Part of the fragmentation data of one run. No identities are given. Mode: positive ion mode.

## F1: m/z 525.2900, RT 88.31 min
质荷比, 相对强度
133.0860, 310
227.2004, 364
333.8154, 468
336.8023, 433
354.8134, 352
364.7954, 334
375.8106, 687
377.8054, 1188
389.8056, 403
395.8160, 643
403.7850, 475
404.7911, 520
407.8166, 3157
408.8171, 1030
409.8187, 470
420.8080, 3547
421.8082, 610
422.8031, 6045
425.8269, 4773
426.8276, 1857
427.8274, 800
443.8381, 1301
444.8383, 475
481.8161, 1656
482.8175, 730
483.8158, 494
485.8115, 457
525.2864, 10000

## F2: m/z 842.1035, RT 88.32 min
质荷比, 相对强度
117.0913, 10000
157.1221, 2942
175.1330, 5996
233.1742, 2166
313.1978, 1425
331.2072, 1968
371.2402, 1117
389.2505, 5645
390.2536, 1652
447.2924, 6934
448.2962, 1522
487.3235, 1072
503.3173, 1459
505.3343, 7212
506.3359, 1748
563.3765, 7275
564.3803, 2428
621.4187, 8301
622.4203, 2966
670.9562, 1115
679.4583, 7163
680.4625, 2773
737.5010, 7900
738.4985, 3088
739.5101, 1121
795.5432, 7666
796.5470, 2568

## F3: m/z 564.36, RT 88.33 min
质荷比, 相对强度
117.0912, 640
133.0859, 5127
134.0892, 437
172.0942, 1426
177.1121, 992
389.8061, 911
403.7836, 818
405.8226, 848
407.8164, 6328
408.8175, 495
418.8116, 459
423.8328, 1577
425.8269, 10000
426.8290, 782
443.8379, 2678
463.8051, 821
479.8203, 836
481.8163, 6147
482.8185, 532

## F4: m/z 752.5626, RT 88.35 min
质荷比, 相对强度
108.0860, 1962
115.0756, 6177
117.0912, 10000
118.0946, 692
157.1223, 2397
159.1379, 492
175.1328, 4082
227.2003, 487
233.1741, 1224
389.2498, 601
447.2910, 682
505.3358, 711
563.3759, 637
621.4156, 824
679.4591, 514
737.5038, 627

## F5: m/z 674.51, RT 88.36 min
质荷比, 相对强度
149.0232, 679
157.1221, 2998
159.1377, 938
175.1328, 10000
176.1358, 964
227.2003, 9238
228.2035, 2115
233.1741, 5024
291.2166, 863
389.2494, 802
447.2905, 974
505.3328, 1295
563.3746, 1091
621.4178, 947
641.4346, 649
671.9590, 2318
672.4708, 1247

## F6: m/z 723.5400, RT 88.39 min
质荷比, 相对强度
157.1223, 4536
159.1379, 994
175.1328, 10000
176.1361, 1130
233.1746, 4297
291.2166, 883
309.2270, 889
313.1982, 991
331.2091, 1021
367.2687, 1038
371.2409, 808
389.2505, 3113
438.2872, 1289
447.2922, 4487
467.3092, 1129
496.3300, 1140
505.3342, 4390
506.3388, 898
525.3516, 911
554.3702, 1017
563.3766, 4136
564.3820, 842
583.3948, 865
612.4159, 853
621.4182, 4353
622.4218, 1083
679.4598, 4380
680.4627, 1215

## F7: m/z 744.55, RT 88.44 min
质荷比, 相对强度
157.1223, 4296
175.1328, 10000
233.1748, 5428
299.0615, 2951
300.0626, 2035
359.0292, 1759
371.2401, 1516
389.2502, 5590
409.2660, 1967
438.2871, 3340
447.2926, 6501
448.2960, 1850
467.3087, 2662
496.3269, 2344
505.3338, 5743
506.3381, 1913
525.3511, 1900
554.8721, 1683
563.3754, 6394
564.3835, 2485
583.3929, 1877
612.4111, 1754
621.4177, 6547
622.4203, 2714
679.4593, 7393
680.4617, 2785
737.5026, 7594
738.5065, 3350

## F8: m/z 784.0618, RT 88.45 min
质荷比, 相对强度
108.0863, 1160
115.0756, 6289
117.0912, 10000
157.1222, 2710
175.1327, 4612
233.1745, 1685
313.1971, 1284
331.2099, 1473
371.2402, 878
389.2504, 4641
438.2864, 787
447.2925, 5522
448.2962, 1270
487.3223, 1003
505.3342, 5835
506.3374, 1863
525.3497, 1021
561.3597, 839
563.3758, 5718
564.3817, 1748
621.4169, 5503
622.4229, 2191
677.4450, 792
679.4601, 4895
680.4623, 1572
737.5005, 4609
738.5008, 1691
777.5311, 840

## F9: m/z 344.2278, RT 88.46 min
质荷比, 相对强度
87.0446, 421
89.0603, 10000
90.0636, 464
98.9847, 3318
116.1438, 467
133.0861, 3647
177.1122, 466

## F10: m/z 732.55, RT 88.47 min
质荷比, 相对强度
157.1223, 3435
159.1379, 856
173.1169, 524
175.1328, 10000
176.1361, 763
184.0735, 732
233.1745, 5439
234.1781, 570
251.1859, 499
291.2155, 1130
389.2484, 747
447.2900, 887
505.3363, 1071
563.3751, 1401
621.4202, 1155
679.4573, 1165
730.0013, 2615
730.5002, 1218

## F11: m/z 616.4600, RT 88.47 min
质荷比, 相对强度
130.1592, 487
133.0861, 2793
149.0231, 453
157.1224, 3093
159.1379, 441
172.0940, 811
175.1328, 9766
176.1360, 1142
227.1248, 2705
227.2003, 2153
233.1745, 3293
291.2157, 505
341.3043, 453
356.2098, 418
362.1484, 450
367.2682, 426
389.2487, 423
413.2646, 1162
422.8039, 470
441.2980, 2185
447.2899, 1029
505.3341, 1194
563.3750, 978
613.9158, 2205
614.3423, 10000
614.4230, 911

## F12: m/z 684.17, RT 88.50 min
质荷比, 相对强度
149.0230, 1157
157.1222, 3867
175.1328, 10000
233.1746, 4436
313.1972, 1271
331.2090, 1249
359.0271, 2313
380.2454, 1376
389.2504, 4487
409.2688, 1073
438.2853, 1534
447.2927, 5039
448.2950, 1495
467.3073, 1089
467.8086, 1672
487.3203, 1065
496.3290, 1296
505.3347, 5010
506.3379, 1420
525.3500, 1230
554.3727, 1302
563.3762, 5508
564.3825, 1228
621.4173, 5420
622.4188, 2084
679.4600, 6382
680.4592, 1948
681.4671, 1383

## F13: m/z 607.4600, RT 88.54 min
质荷比, 相对强度
133.0860, 7588
157.1223, 5054
159.1376, 872
175.1328, 10000
176.1366, 1052
177.1121, 1284
217.1045, 762
233.1746, 3845
251.1852, 794
285.0098, 1293
291.2155, 1021
309.2271, 836
313.1978, 1497
331.2090, 1572
355.0696, 922
367.2675, 850
371.2401, 944
389.2506, 4473
429.2816, 986
447.2926, 5386
448.2957, 908
467.3064, 779
503.3181, 901
505.3344, 5264
506.3378, 811
563.3760, 4009
603.4084, 695
605.3972, 1094

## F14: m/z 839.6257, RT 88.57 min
质荷比, 相对强度
116.0791, 461
117.0913, 10000
118.0949, 779
157.1222, 3105
175.1328, 6401
233.1745, 2520
389.2516, 1521
447.2926, 1638
505.3353, 2428
554.3709, 413
563.3740, 2089
621.4174, 2852
622.4197, 464
679.4589, 2290
680.4629, 422
737.4994, 2339
795.5469, 2386

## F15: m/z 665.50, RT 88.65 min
质荷比, 相对强度
157.1224, 4373
175.1328, 10000
233.1745, 5068
291.2155, 1195
313.1973, 1990
331.2083, 2133
359.0269, 1326
371.2384, 1875
380.2467, 1578
389.2502, 5703
409.2660, 1995
429.2804, 1164
438.2868, 2068
447.2930, 7729
467.3058, 1595
495.2620, 1353
496.3299, 1697
496.8313, 1322
503.3174, 1185
505.3350, 6440
561.3624, 1543
563.3762, 5957
564.3794, 1265
603.4043, 1234
619.4039, 1131
621.4178, 5312
622.4199, 1245
663.4611, 2286

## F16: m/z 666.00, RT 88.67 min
质荷比, 相对强度
149.0449, 958
157.1223, 4536
159.1378, 1217
175.1329, 10000
176.1360, 1042
233.1744, 5142
285.0092, 1148
291.2164, 974
313.1985, 1737
331.2090, 2341
359.0283, 3809
371.2393, 1120
389.2504, 5654
390.2536, 1025
409.2655, 1042
429.2810, 1144
447.2927, 6592
487.3235, 1135
495.2622, 1492
503.3177, 1012
505.3336, 6523
563.3763, 5679
564.3798, 1558
603.4082, 1163
619.4052, 932
621.4180, 5977
622.4228, 1619
663.4583, 1052

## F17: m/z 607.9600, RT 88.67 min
质荷比, 相对强度
133.0860, 7100
157.1223, 4885
175.1329, 10000
176.1360, 1104
177.1118, 1370
217.1048, 1179
233.1744, 3933
239.0954, 1056
255.1561, 895
285.0089, 1978
291.2169, 1050
299.0608, 1132
313.1975, 2084
331.2089, 2432
355.0685, 1787
371.2397, 1586
389.2503, 6582
409.2646, 903
429.2828, 1162
447.2923, 7969
448.2932, 1366
503.3167, 1225
505.3344, 7334
506.3376, 906
545.3653, 926
561.3586, 1230
563.3763, 5806
564.3792, 1166

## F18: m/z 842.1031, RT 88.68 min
质荷比, 相对强度
117.0913, 10000
157.1224, 2834
175.1328, 5229
233.1744, 2074
313.1975, 1699
331.2097, 1783
371.2399, 1110
389.2502, 5664
390.2525, 1451
429.2824, 966
447.2924, 6538
448.2964, 1862
503.3184, 1025
505.3345, 7148
506.3376, 1899
554.3737, 1067
561.3597, 1119
563.3770, 6577
564.3802, 2146
621.4183, 7661
622.4242, 2542
677.4429, 982
679.4600, 6987
680.4630, 2842
737.5009, 7373
738.5067, 3203
795.5429, 6792
796.5467, 2998

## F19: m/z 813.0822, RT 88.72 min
质荷比, 相对强度
115.0756, 7305
117.0912, 10000
118.0948, 815
157.1223, 2571
159.1378, 693
175.1327, 5820
176.1360, 662
233.1743, 2108
313.1978, 973
331.2082, 1087
371.2392, 884
389.2511, 3906
447.2921, 5571
448.2961, 982
503.3194, 847
505.3338, 4888
506.3354, 1421
561.3627, 817
563.3762, 4805
564.3793, 1615
621.4186, 4419
622.4188, 1830
679.4593, 5283
680.4644, 1824
737.5018, 4446
738.5035, 1738
795.5436, 3450
796.5477, 1641

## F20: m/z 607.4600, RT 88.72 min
质荷比, 相对强度
133.0859, 6465
157.1222, 4907
159.1379, 985
175.1328, 10000
176.1361, 947
177.1118, 1083
217.1036, 875
233.1743, 3838
251.1849, 651
255.1563, 641
285.0099, 946
309.2263, 640
313.1989, 1205
331.2074, 1332
371.2411, 959
389.2509, 4329
429.2818, 778
447.2926, 5278
448.2947, 739
467.3071, 662
487.3219, 767
503.3162, 873
505.3343, 4387
545.3660, 892
561.3608, 786
563.3771, 4021
564.3780, 671
605.3889, 991

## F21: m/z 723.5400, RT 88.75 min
质荷比, 相对强度
157.1223, 4121
159.1379, 810
175.1329, 10000
176.1362, 1110
215.1635, 576
233.1747, 3975
234.1781, 651
291.2168, 709
309.2264, 880
313.1988, 1003
331.2086, 956
367.2680, 775
371.2390, 610
380.2452, 731
389.2502, 2673
409.2655, 660
438.2867, 869
447.2927, 3296
467.3082, 746
496.3285, 613
505.3348, 3428
506.3373, 715
563.3768, 3208
564.3783, 556
621.4172, 3811
622.4213, 721
679.4597, 3914
680.4649, 1191

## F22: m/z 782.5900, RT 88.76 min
质荷比, 相对强度
175.1328, 7827
233.1744, 4121
313.1974, 2568
331.2092, 2571
371.2399, 1714
389.2505, 7256
390.2539, 1432
429.2831, 1241
447.2925, 9297
448.2980, 1989
487.3232, 1360
496.3311, 1393
503.3174, 1248
505.3345, 9448
506.3372, 1888
525.3506, 1252
545.3669, 1433
563.3762, 8564
564.3818, 2494
583.3916, 1254
619.4000, 1346
621.4186, 10000
622.4216, 2374
677.4436, 1525
679.4598, 9224
680.4629, 2834
737.5016, 9536
738.5066, 3147

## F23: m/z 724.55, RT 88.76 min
质荷比, 相对强度
157.1223, 4167
175.1328, 9155
233.1745, 4680
313.1986, 2181
331.2090, 3071
371.2400, 2029
389.2503, 8149
390.2537, 1326
438.2857, 1351
447.2922, 10000
448.2958, 2111
467.3094, 1610
487.3239, 1392
496.3289, 1432
503.3173, 1924
505.3341, 9312
506.3388, 2239
525.3497, 1270
545.3669, 1289
561.3605, 1289
563.3760, 8774
564.3785, 2191
619.4014, 1388
621.4181, 8105
622.4195, 2441
677.4485, 1306
679.4595, 8916
680.4650, 2649

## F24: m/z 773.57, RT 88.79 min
质荷比, 相对强度
173.1170, 659
175.1328, 10000
176.1365, 1005
233.1747, 4902
234.1783, 878
251.1848, 637
291.2159, 991
309.2259, 588
313.1968, 732
367.2678, 872
371.2375, 547
382.1696, 635
383.2041, 1997
389.2512, 1676
413.2658, 881
447.2925, 2969
505.3345, 2725
506.3381, 678
545.3641, 545
563.3758, 2201
564.3801, 577
621.4183, 2971
622.4220, 715
679.4604, 2966
680.4628, 813
737.5010, 2708
738.5089, 1081
771.4861, 7085

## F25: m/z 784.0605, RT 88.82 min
质荷比, 相对强度
115.0756, 6528
117.0912, 10000
118.0947, 891
157.1223, 2844
175.1328, 5283
233.1743, 2073
313.1974, 1677
331.2093, 1721
371.2389, 903
389.2500, 5059
429.2822, 976
447.2920, 6548
448.2970, 1552
496.3262, 942
505.3341, 6362
506.3384, 2003
554.3707, 1113
561.3616, 1195
563.3759, 5835
564.3819, 1754
603.4071, 879
621.4183, 5835
622.4246, 1493
677.4443, 1083
679.4593, 5591
680.4615, 2197
737.5014, 4583
738.5045, 2123

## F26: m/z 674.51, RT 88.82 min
质荷比, 相对强度
149.0229, 698
157.1223, 2505
159.1377, 498
175.1328, 7256
176.1364, 760
227.2003, 10000
228.2039, 1896
233.1744, 2659
291.2164, 487
304.1059, 544
362.1468, 498
389.2490, 622
447.2913, 1066
505.3308, 1187
563.3762, 1154
621.4168, 1215
641.4365, 605
641.9344, 425
671.9592, 3364
672.4756, 1138
672.9630, 499

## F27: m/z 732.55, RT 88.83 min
质荷比, 相对强度
157.1223, 3389
159.1379, 690
175.1328, 10000
176.1364, 867
184.0732, 928
233.1743, 4480
291.2159, 1014
309.2251, 673
389.2496, 1046
447.2912, 1426
505.3335, 1818
563.3769, 1785
564.3810, 401
621.4162, 1880
679.4584, 2046
680.4641, 765
699.4740, 1476
699.9767, 1018
729.9999, 3491
730.4997, 2004

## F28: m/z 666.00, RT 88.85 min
质荷比, 相对强度
157.1223, 4575
175.1328, 10000
176.1364, 948
233.1743, 4844
285.0083, 941
291.2152, 1109
313.1978, 1942
331.2087, 2312
359.0277, 4180
371.2393, 1005
389.2505, 6924
409.2658, 919
429.2809, 975
445.2741, 1042
447.2921, 7651
448.2959, 1019
467.3071, 967
487.3204, 1281
495.2661, 936
503.3176, 1074
505.3343, 6714
506.3377, 1071
545.3616, 1323
561.3614, 1127
563.3765, 6626
564.3821, 1205
621.4174, 5635
622.4243, 1467

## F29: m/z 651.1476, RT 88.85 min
质荷比, 相对强度
149.0233, 1707
157.1221, 4185
159.1380, 896
174.0716, 1349
175.1328, 10000
176.1363, 1172
177.1118, 2161
227.2006, 1031
233.1743, 4675
246.0658, 1248
260.1374, 912
265.9617, 1289
291.2165, 990
304.1073, 1827
362.1485, 1166
389.2503, 2073
420.1905, 878
447.2935, 2380
505.3347, 2404
536.2720, 1102
554.3712, 1111
563.3769, 2190
594.3135, 1208
621.4184, 2556
622.4227, 1039
648.7751, 2571
649.1090, 1824
649.4426, 2708

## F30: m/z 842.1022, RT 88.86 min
质荷比, 相对强度
117.0913, 10000
157.1222, 3269
175.1329, 5249
233.1745, 2196
313.1961, 1289
331.2090, 2021
371.2408, 1509
389.2506, 5142
390.2532, 1164
429.2825, 1245
447.2921, 7002
448.2930, 1932
467.3090, 1097
505.3343, 7202
506.3364, 1487
563.3762, 7129
564.3796, 2310
621.4182, 6636
622.4248, 2185
677.4457, 1154
679.4605, 7700
680.4622, 3342
737.5022, 6729
738.5075, 2673
793.5256, 1210
795.5427, 6279
796.5447, 2654
797.5455, 1077

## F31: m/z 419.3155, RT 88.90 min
质荷比, 相对强度
57.0707, 2917
59.0500, 489
71.0863, 6045
85.1018, 3169
89.0603, 482
121.0651, 687
149.0233, 10000
150.0266, 993

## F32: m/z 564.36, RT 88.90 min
质荷比, 相对强度
117.0913, 597
133.0860, 3604
172.0942, 1927
175.1326, 403
177.1121, 752
389.8055, 815
403.7853, 811
405.8231, 812
407.8165, 5991
418.8122, 427
423.8324, 1503
424.8333, 423
425.8271, 10000
426.8283, 595
436.8191, 422
443.8382, 2815
463.8052, 695
479.8218, 863
481.8163, 5791

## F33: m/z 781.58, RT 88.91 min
质荷比, 相对强度
175.1329, 10000
176.1362, 1116
233.1747, 3997
313.1972, 922
331.2084, 1232
389.2500, 3491
409.2660, 1132
429.2804, 925
438.2860, 1759
438.7898, 939
447.2929, 4397
467.3063, 954
496.3265, 1334
505.3344, 5620
506.3365, 1173
525.3493, 1251
554.3699, 1277
563.3771, 4954
564.3804, 972
583.3922, 1114
583.8917, 981
621.4171, 5361
622.4220, 1433
679.4587, 5225
680.4611, 1180
699.4741, 1063
737.5004, 5439
738.5084, 1621

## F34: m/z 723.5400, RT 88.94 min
质荷比, 相对强度
157.1222, 4697
159.1379, 1254
175.1328, 10000
176.1360, 1020
233.1745, 5225
291.2154, 959
309.2261, 943
313.1973, 1136
331.2104, 1570
367.2683, 941
371.2399, 1050
389.2498, 3936
409.2658, 1376
438.2853, 1409
447.2927, 5742
467.3074, 1632
496.3291, 1399
505.3351, 5542
506.3372, 1241
525.3500, 1014
554.3708, 1182
563.3746, 5415
564.3776, 1086
621.4193, 5122
622.4179, 1483
679.4604, 5952
680.4635, 1704
721.4771, 1356

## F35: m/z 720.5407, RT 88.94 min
质荷比, 相对强度
157.1223, 3464
159.1381, 1113
175.1329, 10000
176.1359, 934
233.1745, 5029
234.1776, 844
247.2049, 848
251.1846, 533
291.2173, 1019
309.2256, 654
313.1987, 694
331.2100, 861
367.2698, 667
371.2391, 558
389.2501, 3018
447.2934, 3699
448.2964, 1161
505.3344, 4094
506.3377, 1008
545.3657, 558
561.3613, 666
563.3766, 4097
564.3788, 1416
621.4178, 4338
622.4209, 1467
677.4471, 724
679.4602, 4473
680.4629, 1638

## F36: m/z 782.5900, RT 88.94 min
质荷比, 相对强度
175.1328, 10000
233.1745, 5054
313.1988, 1937
331.2105, 2029
371.2400, 1484
389.2506, 6997
390.2532, 1560
409.2662, 1267
429.2811, 1744
447.2931, 9683
448.2960, 1776
467.3079, 1604
503.3177, 1500
505.3344, 9258
506.3344, 2209
525.3506, 1428
563.3762, 8770
564.3843, 2335
583.3947, 1309
621.4165, 9731
622.4237, 3228
661.4482, 1530
677.4418, 1498
679.4598, 9180
680.4637, 3054
735.4800, 1649
737.5012, 9204
738.5043, 3557

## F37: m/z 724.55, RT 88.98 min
质荷比, 相对强度
157.1223, 4565
175.1329, 10000
233.1747, 5142
313.1982, 2085
331.2091, 2542
371.2391, 1213
389.2504, 6777
390.2531, 1248
429.2833, 1248
438.2855, 1036
447.2924, 9043
448.2956, 2069
487.3230, 1188
503.3177, 1404
505.3340, 7886
506.3373, 2157
545.3679, 1512
561.3602, 1316
563.3763, 8755
564.3793, 2195
603.4060, 1035
619.3996, 1138
621.4178, 8271
622.4236, 2329
661.4502, 1279
677.4438, 1041
679.4589, 7378
680.4618, 2505

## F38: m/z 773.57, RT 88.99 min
质荷比, 相对强度
175.1328, 10000
176.1362, 860
233.1747, 5083
234.1776, 782
291.2159, 968
313.1971, 815
331.2070, 1150
371.2397, 873
382.1695, 676
383.2055, 1445
389.2499, 3132
447.2920, 4807
448.2960, 780
503.3187, 760
505.3350, 4089
506.3375, 972
545.3659, 900
561.3617, 724
563.3756, 4792
564.3784, 887
619.4043, 900
621.4197, 4250
622.4196, 1306
679.4593, 4131
680.4642, 1400
737.5029, 4998
738.5081, 1415
771.4860, 6025

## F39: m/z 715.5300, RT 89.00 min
质荷比, 相对强度
149.0232, 744
157.1224, 4185
159.1382, 981
173.1175, 600
175.1329, 10000
176.1365, 974
215.1638, 668
227.2006, 4558
228.2036, 606
233.1747, 4502
234.1782, 770
251.1850, 634
291.2164, 1074
309.2264, 580
313.1976, 690
367.2683, 698
371.2388, 684
389.2508, 2512
447.2926, 3054
505.3348, 3193
506.3370, 618
563.3765, 2717
564.3793, 649
619.4030, 664
621.4178, 3440
622.4190, 828
679.4586, 3103
680.4630, 990

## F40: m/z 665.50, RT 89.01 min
质荷比, 相对强度
149.0233, 814
157.1222, 4714
159.1378, 826
173.1171, 724
175.1329, 10000
176.1360, 1102
227.1996, 779
233.1743, 4490
285.0092, 627
291.2164, 1118
309.2258, 832
313.1972, 1077
331.2083, 1240
359.0282, 2168
367.2679, 875
389.2510, 2957
429.2811, 684
439.2016, 717
447.2931, 3970
467.3090, 632
495.2651, 1221
496.2690, 734
505.3340, 3691
563.3782, 3254
564.3792, 619
621.4190, 3713
622.4166, 654
663.4572, 2129

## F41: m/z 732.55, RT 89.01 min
质荷比, 相对强度
157.1221, 3530
159.1380, 1221
175.1328, 10000
176.1359, 787
184.0732, 938
233.1746, 4746
291.2158, 813
367.2674, 593
447.2915, 942
505.3342, 972
563.3755, 1082
621.4199, 1194
679.4583, 1260
730.0016, 2025
730.5043, 1597

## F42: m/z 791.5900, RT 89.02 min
质荷比, 相对强度
173.1173, 542
175.1329, 10000
176.1366, 965
233.1747, 4917
234.1776, 499
251.1849, 429
291.2158, 847
309.2276, 605
313.1976, 420
349.2585, 463
367.2690, 706
389.2503, 984
447.2920, 1283
505.3350, 1587
563.3744, 1660
621.4167, 1591
622.4175, 573
679.4615, 1691
680.4635, 583
737.5020, 2167
738.5049, 558
789.4455, 909
791.5832, 742

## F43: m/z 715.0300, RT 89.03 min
质荷比, 相对强度
149.0231, 878
157.1222, 4729
158.1259, 513
159.1379, 836
173.1173, 643
175.1328, 10000
176.1359, 1100
215.1639, 468
227.2004, 5850
228.2032, 452
233.1744, 4500
234.1774, 743
251.1848, 571
291.2167, 944
309.2266, 845
331.2082, 420
367.2683, 608
389.2504, 1393
429.2825, 439
447.2920, 2094
505.3329, 2029
563.3763, 1729
564.3787, 523
621.4180, 2286
622.4194, 536
679.4599, 1948
680.4629, 609
713.4395, 417

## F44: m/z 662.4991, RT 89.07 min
质荷比, 相对强度
157.1222, 2939
175.1328, 8838
227.2010, 1129
233.1738, 4287
291.2187, 879
313.1995, 1305
331.2102, 1155
371.2403, 865
389.2507, 4439
429.2836, 1122
439.2020, 3069
445.2767, 955
447.2921, 6269
448.2975, 1782
487.3258, 921
495.2660, 10000
496.2686, 2680
505.3341, 6609
506.3414, 1475
525.3507, 835
551.3306, 2236
561.3635, 848
563.3749, 6660
564.3790, 1918
619.4055, 982
621.4191, 7178
622.4219, 2250
660.5070, 853

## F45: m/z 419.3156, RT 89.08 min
质荷比, 相对强度
57.0707, 3035
59.0500, 650
71.0863, 6030
85.1018, 3032
89.0602, 678
121.0650, 988
130.1594, 439
149.0233, 10000
150.0267, 940
175.9879, 431
218.0341, 417

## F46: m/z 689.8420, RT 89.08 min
质荷比, 相对强度
149.0233, 1422
157.1223, 3984
159.1379, 1058
173.1176, 548
175.1329, 10000
176.1363, 1115
233.1745, 5156
234.1783, 619
251.1844, 563
291.2159, 1094
309.2265, 524
313.1983, 539
331.2096, 592
362.1497, 560
389.2503, 1783
413.2664, 694
447.2925, 2150
505.3343, 2389
506.3384, 743
563.3765, 2262
564.3785, 668
594.3162, 535
621.4177, 2081
622.4214, 770
679.4598, 2524
680.4613, 831
687.4623, 547
687.8056, 614

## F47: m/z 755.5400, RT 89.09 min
质荷比, 相对强度
157.1222, 2856
175.1328, 5811
233.1743, 3000
313.1976, 2196
331.2090, 2644
371.2400, 1935
389.2503, 8047
390.2541, 1522
429.2821, 1346
445.2777, 1216
447.2921, 10000
448.2956, 2576
503.3197, 1373
505.3339, 9614
506.3374, 2891
545.3660, 1381
561.3618, 1367
563.3762, 8896
564.3793, 2961
619.4014, 1364
621.4179, 8877
622.4211, 2607
677.4442, 1326
679.4590, 7812
680.4628, 3076
735.4886, 1213
737.5016, 6602
738.5044, 2998

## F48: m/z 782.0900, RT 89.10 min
质荷比, 相对强度
175.1329, 10000
176.1365, 919
233.1744, 4573
234.1775, 778
291.2161, 1113
313.1971, 946
331.2090, 1588
389.2500, 4187
393.2973, 823
429.2813, 795
438.2863, 898
445.2759, 784
447.2930, 5493
448.2955, 851
467.3081, 1027
505.3342, 6030
506.3369, 992
554.3726, 800
561.3619, 1136
563.3765, 5479
564.3795, 943
621.4185, 5684
622.4243, 1299
661.4464, 969
679.4590, 5503
680.4620, 1237
737.5018, 5444
738.5070, 1862

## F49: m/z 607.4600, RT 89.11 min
质荷比, 相对强度
133.0860, 7358
135.1169, 436
157.1222, 4971
159.1382, 988
175.1329, 10000
176.1360, 962
177.1122, 1142
217.1043, 409
233.1745, 4033
234.1772, 419
251.1855, 767
285.0093, 1622
291.2164, 778
299.0602, 403
309.2253, 644
313.1979, 870
331.2080, 694
355.0702, 1296
359.0278, 698
367.2674, 850
389.2507, 2795
429.2800, 837
447.2920, 2844
505.3352, 3274
506.3411, 662
545.3661, 653
563.3765, 2776
564.3798, 813

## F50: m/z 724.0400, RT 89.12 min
质荷比, 相对强度
157.1222, 3909
175.1328, 10000
233.1745, 4724
313.1979, 1791
331.2086, 2112
371.2395, 1282
389.2503, 6616
429.2817, 1350
438.2879, 1165
447.2922, 8174
448.2941, 1122
467.3065, 1003
487.3225, 1006
496.3257, 999
503.3188, 1459
505.3341, 7451
506.3375, 1245
525.3492, 1050
545.3660, 989
563.3764, 6494
564.3782, 1605
603.4052, 1072
619.4015, 1037
621.4183, 6714
622.4220, 1842
677.4449, 997
679.4591, 6904
680.4623, 2104

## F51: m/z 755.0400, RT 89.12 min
质荷比, 相对强度
108.0862, 1161
115.0756, 6821
116.0789, 558
117.0912, 10000
118.0947, 773
157.1223, 2242
175.1328, 4412
176.1363, 479
233.1743, 1401
313.1982, 721
331.2092, 1006
371.2395, 598
389.2502, 2529
390.2547, 536
429.2815, 454
447.2922, 3181
448.2950, 820
505.3342, 2942
506.3372, 753
561.3604, 551
563.3756, 3096
564.3792, 738
621.4178, 2742
622.4216, 865
679.4584, 2295
680.4628, 1054
737.5012, 2214
738.5038, 967

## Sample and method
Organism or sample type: Theonella swinhoei
Instrument: Q Exactive
Preparation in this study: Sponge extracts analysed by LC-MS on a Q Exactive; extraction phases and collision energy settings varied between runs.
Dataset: Theonella swinhoei (white chemotype)
MassIVE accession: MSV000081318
